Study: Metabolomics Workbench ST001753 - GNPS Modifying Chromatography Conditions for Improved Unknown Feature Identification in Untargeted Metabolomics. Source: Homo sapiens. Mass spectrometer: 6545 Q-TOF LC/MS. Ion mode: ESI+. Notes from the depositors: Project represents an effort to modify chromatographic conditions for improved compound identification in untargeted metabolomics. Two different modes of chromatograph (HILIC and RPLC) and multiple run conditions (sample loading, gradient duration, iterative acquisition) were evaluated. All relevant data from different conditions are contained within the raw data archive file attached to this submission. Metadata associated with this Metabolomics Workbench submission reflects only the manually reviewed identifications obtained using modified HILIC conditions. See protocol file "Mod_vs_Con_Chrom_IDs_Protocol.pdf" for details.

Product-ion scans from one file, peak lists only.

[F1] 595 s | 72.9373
BIG PEAKS: 72.938, 55.935. MID-SIZE PEAKS: 57.058. SMALL PEAKS: 56.058, 56.050, 55.055, 45.034, 44.998, 43.055, 42.034.

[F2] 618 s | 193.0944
BIG PEAKS: 193.094, 174.958, 132.972, 72.936, 55.936. MID-SIZE PEAKS: 107.051, 83.048, 81.033, 73.937, 59.928.

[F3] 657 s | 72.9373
BIG PEAKS: 72.937, 55.935. MID-SIZE PEAKS: 57.057, 43.055. SMALL PEAKS: 58.061, 56.965, 56.056, 55.054, 43.019, 42.034.

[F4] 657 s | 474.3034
BIG PEAKS: 474.302, 327.118. MID-SIZE PEAKS: 375.232, 244.140. SMALL PEAKS: 345.217, 313.081, 286.997, 231.169, 227.112, 122.073.

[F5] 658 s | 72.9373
BIG PEAKS: 72.937, 55.934. MID-SIZE PEAKS: 57.057, 55.055, 43.018. SMALL PEAKS: 58.041, 56.050, 55.955, 45.047, 42.035.

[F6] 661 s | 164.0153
BIG PEAKS: 148.986, 120.974, 94.958. MID-SIZE PEAKS: 132.006, 107.048, 96.973, 80.058, 70.957, 56.942, 55.934.

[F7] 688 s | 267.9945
BIG PEAKS: 163.005, 147.011. MID-SIZE PEAKS: 147.982. SMALL PEAKS: 226.967, 168.104, 155.115, 126.093, 67.053.

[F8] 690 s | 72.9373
BIG PEAKS: 72.937, 55.935. MID-SIZE PEAKS: 57.058, 44.980. SMALL PEAKS: 56.935, 55.956, 55.054, 45.034, 44.050, 42.034.

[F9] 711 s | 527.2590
BIG PEAKS: 527.258. MID-SIZE PEAKS: 399.163. SMALL PEAKS: 470.195, 400.163, 353.157, 342.109, 252.095.

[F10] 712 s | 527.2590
BIG PEAKS: 527.257, 399.163. SMALL PEAKS: 470.194, 400.165, 373.180, 353.156, 252.093, 234.083.

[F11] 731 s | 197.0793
BIG PEAKS: 148.969, 139.036, 134.915, 122.975, 112.074, 110.074, 109.062, 104.960, 68.997, 43.017.

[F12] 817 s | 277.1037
BIG PEAKS: 233.068, 189.043, 145.016, 100.991, 56.965. MID-SIZE PEAKS: 231.055, 157.015, 142.086, 122.989. SMALL PEAKS: 187.039.

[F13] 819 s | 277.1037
BIG PEAKS: 233.067, 189.042, 145.018, 100.991. MID-SIZE PEAKS: 60.056, 56.965. SMALL PEAKS: 261.092, 215.061, 167.036, 136.074.

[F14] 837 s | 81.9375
BIG PEAKS: 67.042, 55.036, 42.040, 41.040, 41.028, 40.987. MID-SIZE PEAKS: 79.053. SMALL PEAKS: 41.065.

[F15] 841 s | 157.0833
BIG PEAKS: 108.953, 97.944, 96.937, 52.949. MID-SIZE PEAKS: 130.064, 110.072, 94.944, 83.929, 50.953, 44.050.

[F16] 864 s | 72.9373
BIG PEAKS: 72.937, 55.935. MID-SIZE PEAKS: 45.034. SMALL PEAKS: 58.061, 57.057, 56.049, 55.054, 53.040, 43.038, 42.034.

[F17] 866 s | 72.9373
BIG PEAKS: 72.937, 55.935. MID-SIZE PEAKS: 57.058. SMALL PEAKS: 58.062, 56.965, 56.056, 55.055, 52.031, 42.034, 41.038.

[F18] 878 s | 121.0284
BIG PEAKS: 94.061, 65.058. MID-SIZE PEAKS: 93.054, 67.049. SMALL PEAKS: 64.996, 61.006, 52.036, 43.047.

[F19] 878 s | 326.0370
BIG PEAKS: 308.050, 295.041, 261.055, 233.060. MID-SIZE PEAKS: 280.020, 279.049, 260.048, 246.069, 234.067, 85.049.

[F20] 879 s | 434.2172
BIG PEAKS: 258.208. SMALL PEAKS: 259.210, 201.151.

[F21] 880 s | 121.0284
BIG PEAKS: 65.058. MID-SIZE PEAKS: 94.061, 93.055. SMALL PEAKS: 67.048, 52.036.

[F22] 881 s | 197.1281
BIG PEAKS: 70.085. MID-SIZE PEAKS: 169.157, 124.134, 100.097, 72.101. SMALL PEAKS: 154.097, 152.130, 141.161, 98.082, 55.072.

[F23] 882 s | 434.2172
BIG PEAKS: 258.209. MID-SIZE PEAKS: 259.211. SMALL PEAKS: 201.150, 133.085.

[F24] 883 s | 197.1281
BIG PEAKS: 70.085. MID-SIZE PEAKS: 169.156, 124.134, 100.097, 72.100. SMALL PEAKS: 180.125, 154.096, 141.161, 98.082.

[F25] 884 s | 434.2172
BIG PEAKS: 258.208. SMALL PEAKS: 259.212, 254.173, 201.148, 199.136, 133.086.

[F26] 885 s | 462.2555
BIG PEAKS: 270.204, 201.146, 157.120, 86.117. MID-SIZE PEAKS: 357.233, 306.190, 270.169, 225.184, 193.106, 129.125.

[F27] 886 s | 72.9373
BIG PEAKS: 55.953. MID-SIZE PEAKS: 56.983. SMALL PEAKS: 57.076, 55.072, 45.050, 45.033, 45.009.

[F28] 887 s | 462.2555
BIG PEAKS: 201.146, 86.117. MID-SIZE PEAKS: 357.234, 270.205, 193.104, 157.119, 129.124. SMALL PEAKS: 306.189, 270.168, 225.182.

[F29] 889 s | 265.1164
BIG PEAKS: 248.110, 247.129, 220.040, 219.120, 152.053, 151.071, 120.103, 86.116, 72.100, 60.064.

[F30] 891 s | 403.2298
BIG PEAKS: 288.226. MID-SIZE PEAKS: 201.146, 175.142, 86.117. SMALL PEAKS: 386.229, 271.199, 229.140, 158.115, 116.093, 70.085.
